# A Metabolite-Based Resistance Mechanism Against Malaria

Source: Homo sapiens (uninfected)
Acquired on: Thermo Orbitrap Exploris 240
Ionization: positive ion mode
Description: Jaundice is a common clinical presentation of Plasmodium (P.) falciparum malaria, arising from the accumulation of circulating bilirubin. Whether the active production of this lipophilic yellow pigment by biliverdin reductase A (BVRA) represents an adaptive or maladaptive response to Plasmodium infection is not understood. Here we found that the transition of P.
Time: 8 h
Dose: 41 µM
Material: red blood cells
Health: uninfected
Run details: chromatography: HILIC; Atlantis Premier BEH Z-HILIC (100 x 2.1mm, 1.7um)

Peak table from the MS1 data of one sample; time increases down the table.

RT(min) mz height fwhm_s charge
12.42 300.0619 6.5e4 7 -
12.43 890.5278 1.7e5 6 -
12.43 205.1542 1.1e5 14 -
12.43 621.8548 7.6e4 8 2
12.43 799.1586 7.5e4 7 -
12.43 759.4507 6.2e4 6 -
12.45 893.4694 6.9e4 7 -
12.49 843.7220 8.1e4 8 -
12.51 891.1764 1.1e5 4 -
12.51 757.2511 9.0e4 11 -
12.55 161.1281 7.5e4 6 -
12.59 796.8419 1.3e5 17 -
12.59 74.0977 9.1e4 5 -
12.59 274.1029 8.3e4 7 -
12.59 799.4751 6.5e4 7 -
12.59 757.5508 6.2e4 5 -
12.65 194.1172 3.2e5 8 -
12.65 840.3325 6.5e4 18 -
12.68 840.9994 6.5e4 7 -
12.73 74.0950 1.1e5 25 -
12.73 759.5013 6.0e4 16 -
12.74 757.2005 9.3e4 8 -
12.76 194.1172 3.2e5 8 -
12.76 757.2510 1.2e5 17 -
12.77 188.1754 1.4e5 7 -
12.79 167.0124 4.3e5 398 -
12.80 243.1574 1.7e5 10 2
12.80 840.2213 6.1e4 11 3
12.82 103.1227 7.7e4 87 -
12.85 893.1165 6.5e4 7 1
12.86 796.8434 1.3e5 7 -
12.88 840.2777 6.9e4 6 -
12.90 843.4986 8.5e4 9 -
12.93 759.3514 7.7e4 10 -
12.94 399.1439 3.7e5 7 1
12.94 840.4444 9.3e4 6 -
12.94 893.0571 6.1e4 14 -
12.96 842.7205 7.2e4 7 -
13.00 118.0860 4.8e5 179 -
13.00 757.2510 2.0e5 5 -
13.00 757.5514 7.5e4 20 -
13.02 799.3166 1.5e5 8 -
13.02 797.4222 9.2e4 12 -
13.02 760.4487 7.1e4 5 -
13.02 798.2102 6.6e4 9 -
13.03 70.0650 3.1e5 7 -
13.03 342.6238 1.0e5 13 -
13.03 852.1385 9.0e4 15 2
13.03 132.0765 7.2e4 45 -
13.03 796.1038 6.6e4 12 -
13.05 130.1587 3.4e5 227 -
13.05 175.1128 2.8e5 7 -
13.05 757.1511 2.2e5 4 -
13.05 799.4214 1.4e5 7 -
13.05 846.8322 1.4e5 13 -
13.05 846.7760 1.3e5 6 -
13.05 840.4996 1.3e5 6 -
13.05 721.2868 1.0e5 5 -
13.05 802.1029 9.1e4 9 -
13.05 851.9718 8.1e4 12 3
13.05 840.6660 6.6e4 14 -
13.05 889.8808 6.5e4 7 -
13.05 850.3906 6.4e4 19 -
13.07 129.1132 1.8e5 10 -
13.07 213.0745 1.1e5 10 -
13.07 896.2911 1.0e5 3 -
13.07 843.2761 9.1e4 6 -
13.07 798.0006 8.5e4 8 -
13.07 802.4194 6.9e4 6 -
13.07 838.6626 6.5e4 12 -
13.07 779.6081 6.3e4 10 -
13.08 180.1354 3.7e5 7 -
13.08 197.1005 3.3e5 11 -
13.08 130.0973 3.0e5 7 -
13.08 447.2067 1.9e5 7 -
13.08 112.0867 1.5e5 9 -
13.08 891.1175 1.4e5 9 -
13.08 157.1081 1.4e5 7 -
13.08 182.1358 1.1e5 7 -
13.08 757.0502 1.0e5 12 -
13.08 888.1735 7.9e4 6 -
13.08 779.6994 7.5e4 9 -
13.08 796.7374 7.3e4 9 -
13.10 349.2301 6.2e5 7 1
13.10 194.1171 4.3e5 76 -
13.10 70.0650 3.9e5 6 -
13.10 797.2114 3.3e5 15 -
13.10 116.0704 3.3e5 9 -
13.10 295.0773 3.0e5 11 -
13.10 797.2638 2.4e5 13 -
13.10 158.0921 2.3e5 7 -
13.10 355.2502 1.6e5 7 -
13.10 838.8855 1.2e5 4 -
13.10 799.2629 1.2e5 13 -
13.10 375.2232 1.2e5 8 -
13.10 846.9980 1.1e5 6 -
13.10 567.1653 1.0e5 7 -
13.10 794.1015 8.9e4 6 -
13.10 840.3312 8.4e4 7 -
13.10 842.6110 8.2e4 12 -
13.10 891.2354 7.4e4 6 -
13.10 506.9957 7.4e4 10 -
13.10 759.6015 7.3e4 5 -
13.10 838.1082 7.0e4 7 -
13.10 721.4304 6.9e4 10 -
13.10 857.6675 6.3e4 7 -
13.11 840.9982 1.9e5 8 -
13.11 757.5015 1.6e5 8 -
13.11 896.4094 1.3e5 10 -
13.11 757.1004 1.2e5 9 -
13.11 175.1099 1.0e5 4 -
13.11 857.3679 9.0e4 8 -
13.11 721.3352 8.8e4 11 -
13.11 802.2624 7.9e4 9 -
13.11 889.8193 7.8e4 10 -
13.11 311.0512 7.7e4 10 -
13.11 104.0703 6.2e4 41 -
13.11 857.5691 6.1e4 18 -
13.11 145.1081 6.1e4 11 -
13.13 127.0976 1.8e5 12 -
13.13 896.5867 1.7e5 4 -
13.13 896.5282 1.3e5 7 -
13.13 896.3508 1.2e5 7 -
13.13 838.8304 7.6e4 15 -
13.13 779.5182 6.6e4 6 -
13.13 756.3987 6.3e4 7 -
13.14 846.6095 1.1e5 20 -
13.14 188.9573 1.0e5 24 -
13.14 846.5531 9.6e4 6 -
13.14 666.1310 7.0e4 9 -
13.14 857.2674 6.6e4 7 2
13.16 805.6323 9.0e4 12 -
13.17 798.6319 6.1e4 6 -
13.19 190.9569 9.6e4 21 -
13.19 799.3690 8.8e4 19 -
13.19 528.8376 7.6e4 13 -
13.19 896.7038 7.2e4 10 -
13.19 371.0356 6.5e4 17 -
13.20 373.9108 9.6e4 15 -
13.22 430.8610 2.3e5 14 -
13.22 249.0713 1.4e5 7 -
13.22 275.9340 8.8e4 45 -
13.22 293.9068 7.9e4 26 -
13.22 236.9565 7.2e4 48 -
13.24 273.1382 7.3e4 46 -
13.25 431.0719 5.2e5 7 1
13.25 308.0637 1.1e5 7 -
13.25 332.8842 1.1e5 17 -
13.25 799.2112 9.5e4 7 -
13.27 452.8429 7.8e4 14 -
13.28 842.2772 6.0e4 33 -
13.33 721.1437 7.5e4 11 -
13.36 757.2510 2.0e5 4 -
13.36 891.8219 8.1e4 8 -
13.36 889.8805 6.2e4 16 -
13.36 892.0581 6.2e4 9 -
13.38 842.4980 9.7e4 8 -
13.38 759.2511 9.0e4 6 -
13.38 613.1579 8.5e4 130 -
13.38 891.2361 6.2e4 12 -
13.39 89.0973 3.6e5 9 -
13.39 893.1165 9.1e4 8 -
13.39 152.1292 7.3e4 7 -
13.41 130.0860 4.5e5 7 -
13.41 136.1061 1.5e5 7 -
13.41 169.0944 1.4e5 8 -
13.41 896.3502 8.5e4 8 -
13.41 175.1148 7.3e4 8 -
13.42 757.6019 9.3e4 6 -
13.45 799.1051 7.6e4 11 -
13.45 837.2754 6.2e4 8 -
13.47 688.6370 6.3e4 7 -
13.48 891.9392 6.2e4 12 -
13.50 846.9425 1.0e5 21 -
13.50 838.8306 7.8e4 13 -
13.50 708.5100 6.5e4 16 -
13.50 891.5258 6.3e4 7 -
13.52 796.8413 1.9e5 7 -
13.52 841.7777 1.6e5 6 -
13.52 757.5012 1.4e5 8 -
13.52 425.1957 1.2e5 9 -
13.52 857.4679 6.8e4 26 -
13.52 888.0558 6.4e4 10 -
13.53 205.1178 1.4e5 7 -
13.53 850.2789 6.8e4 7 -
13.55 375.3210 2.0e5 34 -
13.55 262.1392 1.3e5 9 -
13.55 797.4747 1.2e5 13 -
13.55 262.9064 7.8e4 17 -
13.55 843.3869 7.1e4 11 -
13.55 797.5807 6.3e4 7 -
13.55 273.0365 6.3e4 19 -
13.56 756.9993 7.9e4 8 -
13.56 241.0307 7.0e4 7 -
13.56 842.2211 6.1e4 9 -
13.56 273.2532 6.0e4 16 -
13.58 349.2074 1.0e5 7 -
13.58 889.9390 1.0e5 8 -
13.58 218.9838 1.0e5 48 -
13.58 842.6665 9.0e4 6 -
13.59 759.5514 9.4e4 7 -
13.59 798.2101 7.9e4 12 -
13.59 887.4084 7.1e4 16 -
13.59 721.1435 6.5e4 6 -
13.61 337.1711 1.9e5 14 1
13.61 489.1136 1.1e5 7 -
13.62 721.2395 1.0e5 14 -
13.64 891.9983 6.6e4 12 -
13.65 796.3673 9.7e4 14 -
13.65 847.0542 6.7e4 14 -
13.67 757.6516 6.4e4 9 -
13.69 841.7780 1.2e5 12 -
13.69 802.1566 1.1e5 12 -
13.69 374.3006 1.1e5 9 -
13.69 841.8876 7.3e4 6 -
13.69 848.9968 6.4e4 8 -
13.72 351.2054 2.6e5 6 -
13.72 799.2116 2.1e5 4 -
13.72 373.0141 9.7e4 13 -
13.72 840.2757 9.5e4 14 -
13.72 896.8797 6.9e4 12 -
13.73 893.2929 2.1e5 6 -
13.73 893.1163 2.1e5 9 -
13.73 838.9418 1.4e5 10 -
13.73 889.6455 1.0e5 13 -
13.73 838.1634 8.9e4 7 -
13.73 896.2310 7.6e4 5 -
13.73 798.4210 7.4e4 11 -
13.73 797.5805 7.3e4 11 -
13.73 858.2259 7.2e4 14 -
13.73 844.4411 6.8e4 25 -
13.73 800.4209 6.7e4 6 -
13.73 756.9500 6.4e4 6 -
13.75 896.6448 1.5e5 7 -
13.75 483.1219 1.1e5 8 -
13.75 802.4196 1.0e5 8 -
13.75 805.6340 7.5e4 12 -
13.75 839.2765 6.9e4 12 -
13.75 839.4973 6.8e4 8 -
13.75 217.1041 6.8e4 19 -
13.75 797.7373 6.7e4 19 -
13.75 852.4728 6.6e4 29 -
13.75 844.3837 6.6e4 8 -
13.76 357.2161 3.7e5 5 -
13.76 203.2227 2.5e5 5 -
13.76 134.0939 1.7e5 6 -
13.76 138.1137 1.2e5 6 -
13.76 799.0520 1.0e5 7 -
13.76 893.4691 9.9e4 19 -
13.76 265.1866 9.7e4 6 -
13.76 888.7014 9.5e4 9 -
13.76 218.1859 9.4e4 5 -
13.76 155.0788 8.7e4 9 -
13.76 177.0607 7.9e4 8 -
13.76 857.6682 7.5e4 10 2
13.76 401.1103 7.3e4 5 -
13.76 321.1062 7.0e4 6 -
13.76 114.0547 6.0e4 127 -
13.78 757.1008 2.5e5 7 -
13.78 842.3860 1.3e5 7 2
13.78 887.2918 1.0e5 13 -
13.78 129.1384 8.6e4 6 -
13.78 888.0550 7.4e4 19 -
13.78 275.0375 7.2e4 11 -
13.78 797.6325 7.2e4 7 -
13.78 385.1453 7.2e4 6 -
13.78 891.7041 7.1e4 5 -
13.78 760.0485 6.4e4 11 -
13.78 723.1440 6.3e4 6 -
13.78 892.8787 6.2e4 12 -
13.79 184.0729 3.3e5 88 -
13.79 888.4077 1.7e5 7 -
13.79 891.2358 1.2e5 10 -
13.79 840.7220 1.0e5 13 -
13.79 756.9998 7.8e4 9 -
13.79 886.2363 6.6e4 8 -
13.81 839.0518 1.7e5 7 -
13.81 840.3311 1.5e5 7 -
13.81 794.7349 1.0e5 13 -
13.81 837.2159 6.7e4 15 -
13.82 796.1040 1.2e5 22 -
13.82 849.4432 9.2e4 4 -
13.82 893.8775 8.6e4 8 -
13.82 839.8309 8.3e4 8 -
13.82 893.9352 7.9e4 7 -
13.82 894.1712 7.2e4 7 -
13.84 893.4108 1.5e5 14 -
13.84 888.2330 9.6e4 17 -
13.84 837.9980 9.1e4 13 -
13.84 793.9968 7.4e4 4 -
13.84 838.7196 6.5e4 26 2
13.86 889.8210 1.4e5 15 -
13.86 757.7011 7.7e4 8 -
13.86 838.6645 7.6e4 11 -
13.86 846.6074 7.3e4 7 -
13.86 794.9972 6.7e4 8 -
13.90 347.1666 1.3e5 7 -
13.90 796.6831 6.1e4 10 -
13.90 723.1914 6.1e4 11 -
13.92 885.6315 9.4e4 11 -
13.92 779.6080 6.2e4 15 -
13.93 840.6647 1.0e5 16 -
13.93 756.5492 8.1e4 5 -
13.93 841.9425 7.3e4 28 -
13.93 894.2887 6.6e4 10 -
13.93 799.8918 6.5e4 8 -
13.93 890.1166 6.1e4 11 -
13.93 143.9965 6.0e4 36 -
13.95 838.1617 9.6e4 4 -
13.95 759.2004 9.4e4 15 -
13.95 505.1523 8.8e4 7 -
13.96 335.1917 2.2e5 7 -
13.96 758.4501 8.4e4 10 -
13.96 800.2078 8.2e4 7 -
13.98 888.2913 8.4e4 18 -
13.98 850.1102 7.1e4 14 -
13.99 891.9986 9.8e4 4 -
13.99 794.5239 7.9e4 13 -
13.99 837.3305 7.6e4 10 -
13.99 894.3486 7.0e4 13 -
14.01 840.3312 1.7e5 7 -
14.01 375.3209 1.5e5 66 -
14.01 90.0911 1.1e5 346 -
14.01 844.0542 9.9e4 28 -
14.01 798.2623 9.8e4 7 -
14.01 723.2866 9.1e4 6 -
14.01 844.7183 8.5e4 9 -
14.01 721.0480 7.4e4 6 -
14.01 794.5753 6.5e4 11 -
14.01 142.9477 6.5e4 47 -
14.03 802.3661 1.0e5 13 -
14.03 838.2199 9.1e4 10 -
14.03 797.8411 8.7e4 11 -
14.03 756.9500 8.1e4 10 -
14.03 757.0000 7.7e4 12 -
14.03 805.7927 7.4e4 10 -
14.03 888.8795 7.1e4 22 -
14.04 840.8879 1.4e5 6 1
14.04 844.1083 1.1e5 19 -
14.04 843.9441 1.0e5 12 -
14.04 798.1576 9.2e4 16 -
14.04 893.5292 8.1e4 17 -
14.04 887.4662 6.8e4 23 -
14.06 797.8936 1.0e5 11 -
14.06 896.8198 7.9e4 10 -
14.06 723.4299 6.8e4 16 -
14.06 799.7377 6.6e4 14 -
14.06 849.3328 6.4e4 7 -
14.06 758.0500 6.2e4 8 -
14.06 846.0504 6.1e4 6 -
14.07 796.4746 1.3e5 4 -
14.07 798.2103 1.2e5 4 -
14.07 800.0475 9.9e4 15 -
14.07 794.7882 9.8e4 26 -
14.07 894.2314 8.5e4 10 -
14.07 802.2084 7.8e4 5 -
14.09 756.4488 9.9e4 8 -
14.09 799.9960 8.2e4 10 -
14.10 721.0967 7.9e4 13 -
14.10 892.8203 7.6e4 11 -
14.10 845.9408 6.5e4 12 -
14.12 897.8758 1.0e5 9 -
14.12 779.7903 8.3e4 15 -
14.12 799.8396 8.2e4 8 -
14.12 894.0545 8.1e4 15 -
14.12 889.4683 7.0e4 13 -
14.13 721.4783 1.4e5 10 -
14.13 799.0524 1.2e5 10 -
14.13 891.4684 1.0e5 20 -
14.13 798.5267 9.4e4 32 -
14.13 885.7967 6.6e4 7 -
14.15 608.0876 1.8e5 8 -
14.15 846.4950 1.0e5 8 -
14.15 838.0524 8.1e4 6 2
14.15 765.4010 7.2e4 9 -
14.15 758.6003 7.0e4 6 -
14.16 896.4070 1.6e5 14 -
14.16 842.3878 1.4e5 35 2
14.16 800.1018 1.0e5 19 -
14.16 847.1077 1.0e5 6 -
14.16 839.6084 8.9e4 19 -
14.16 886.4678 6.1e4 6 -
14.18 842.7761 1.3e5 13 2
14.18 805.5808 8.8e4 20 -
14.18 74.0980 7.1e4 11 -
14.18 795.4184 6.9e4 13 -
14.18 291.1293 6.9e4 5 -
14.19 319.1605 3.2e5 7 -
14.19 800.1547 1.2e5 14 -
14.19 797.6331 1.1e5 10 -
14.19 850.0529 8.8e4 10 -
14.19 888.9364 8.7e4 28 -
14.19 839.6655 8.1e4 18 2
14.19 758.1999 7.9e4 7 -
14.19 802.3132 7.5e4 24 -
14.21 721.3345 2.1e5 9 -
14.21 721.5250 1.1e5 14 -
14.21 779.4257 9.3e4 12 -
14.21 887.4078 9.1e4 13 -
14.21 838.3299 9.1e4 15 -
